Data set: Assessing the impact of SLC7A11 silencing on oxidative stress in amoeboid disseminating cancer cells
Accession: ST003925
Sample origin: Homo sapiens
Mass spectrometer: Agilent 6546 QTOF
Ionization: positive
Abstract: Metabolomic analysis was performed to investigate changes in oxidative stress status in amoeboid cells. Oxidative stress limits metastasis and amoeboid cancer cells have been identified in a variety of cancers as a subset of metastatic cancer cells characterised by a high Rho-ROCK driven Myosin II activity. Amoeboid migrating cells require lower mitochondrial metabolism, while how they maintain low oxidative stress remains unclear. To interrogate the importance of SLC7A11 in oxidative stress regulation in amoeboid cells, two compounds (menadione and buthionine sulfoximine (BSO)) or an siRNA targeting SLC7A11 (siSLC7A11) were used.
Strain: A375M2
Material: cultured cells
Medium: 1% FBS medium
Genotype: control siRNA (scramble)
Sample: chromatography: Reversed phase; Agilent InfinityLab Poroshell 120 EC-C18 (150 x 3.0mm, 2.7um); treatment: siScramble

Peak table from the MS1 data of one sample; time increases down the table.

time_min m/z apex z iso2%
6.71 960.966 3.8e3 1 -
6.71 664.722 3.6e3 - -
6.71 334.862 3.1e3 - -
6.71 759.860 2.6e3 - -
6.71 110.939 2.6e3 - -
6.71 654.781 2.6e3 - -
6.72 236.909 6.7e3 - -
6.72 394.872 4.0e3 - -
6.72 518.799 3.0e3 - -
6.72 430.826 3.0e3 - -
6.72 765.867 2.7e3 - -
6.72 508.817 2.6e3 - -
6.74 246.944 4.3e3 - -
6.74 670.727 3.8e3 - -
6.74 268.917 3.0e3 - -
6.74 376.842 3.0e3 - -
6.74 692.719 2.9e3 - -
6.74 959.989 2.8e3 - -
6.74 334.809 2.5e3 - -
6.74 638.802 2.5e3 - -
6.76 199.941 5.9e3 - -
6.76 802.741 4.7e3 - -
6.76 808.748 3.6e3 - -
6.76 236.148 3.2e3 - -
6.76 818.694 2.8e3 - -
6.76 402.860 2.7e3 - -
6.76 664.711 2.6e3 - -
6.77 567.929 6.1e3 - -
6.77 589.911 3.1e3 - -
6.79 292.931 6.1e3 - -
6.79 119.035 5.9e3 - -
6.79 110.059 5.7e3 - -
6.79 183.074 5.1e3 - -
6.79 123.055 4.4e3 - -
6.79 166.047 4.1e3 - -
6.79 195.073 4.1e3 - -
6.79 222.084 3.7e3 - -
6.79 261.094 3.1e3 - -
6.79 136.069 3.0e3 - -
6.79 114.054 3.0e3 - -
6.79 128.070 2.8e3 - -
6.79 333.114 2.7e3 - -
6.79 241.079 2.7e3 - -
6.79 213.083 2.7e3 - -
6.79 100.075 2.6e3 - -
6.79 258.094 2.5e3 - -
6.81 139.072 5.4e3 - -
6.81 225.083 5.4e3 - -
6.81 162.973 4.6e3 - -
6.81 152.069 4.3e3 - -
6.81 197.089 4.2e3 - -
6.81 242.099 4.0e3 - -
6.81 150.077 3.7e3 - -
6.81 466.774 3.4e3 - -
6.81 239.099 3.1e3 - -
6.81 227.100 2.9e3 - -
6.81 313.136 2.7e3 - -
6.81 396.871 2.5e3 - -
6.82 167.080 3.4e3 - -
6.86 356.886 3.5e3 - -
6.86 432.821 3.3e3 - -
6.86 840.693 3.0e3 - -
6.86 502.819 2.8e3 - -
6.87 121.039 6.2e3 - -
6.87 628.752 3.0e3 - -
6.89 119.049 3.1e3 - -
6.89 118.068 3.0e3 - -
6.89 241.115 2.8e3 - -
6.89 524.810 2.6e3 - -
6.91 786.756 4.0e3 - -
6.91 220.944 3.1e3 - -
6.91 788.750 2.6e3 - -
6.92 314.878 4.6e3 - -
6.92 102.932 4.0e3 - -
6.92 786.774 4.0e3 - -
6.92 420.837 3.1e3 - -
6.92 380.871 3.0e3 - -
6.94 171.148 4.1e3 - -
6.94 612.781 2.8e3 - -
6.96 648.767 3.6e3 - -
6.96 642.744 3.5e3 - -
6.97 255.095 5.6e3 - -
6.97 209.090 5.2e3 - -
6.97 294.105 5.2e3 - -
6.99 572.857 3.9e3 - -
6.99 818.702 3.5e3 - -
6.99 442.840 3.0e3 - -
6.99 224.100 3.0e3 - -
7.01 352.339 5.6e3 - -
7.01 413.850 3.4e3 - -
7.01 204.158 2.6e3 - -
7.02 177.904 2.8e3 - -
7.02 132.101 2.7e3 - -
7.04 252.108 3.4e3 - -
7.04 136.069 3.4e3 - -
7.04 298.881 2.5e3 - -
7.04 340.941 2.5e3 - -
7.06 394.854 5.9e3 - -
7.06 574.839 2.7e3 - -
7.06 788.737 2.5e3 - -
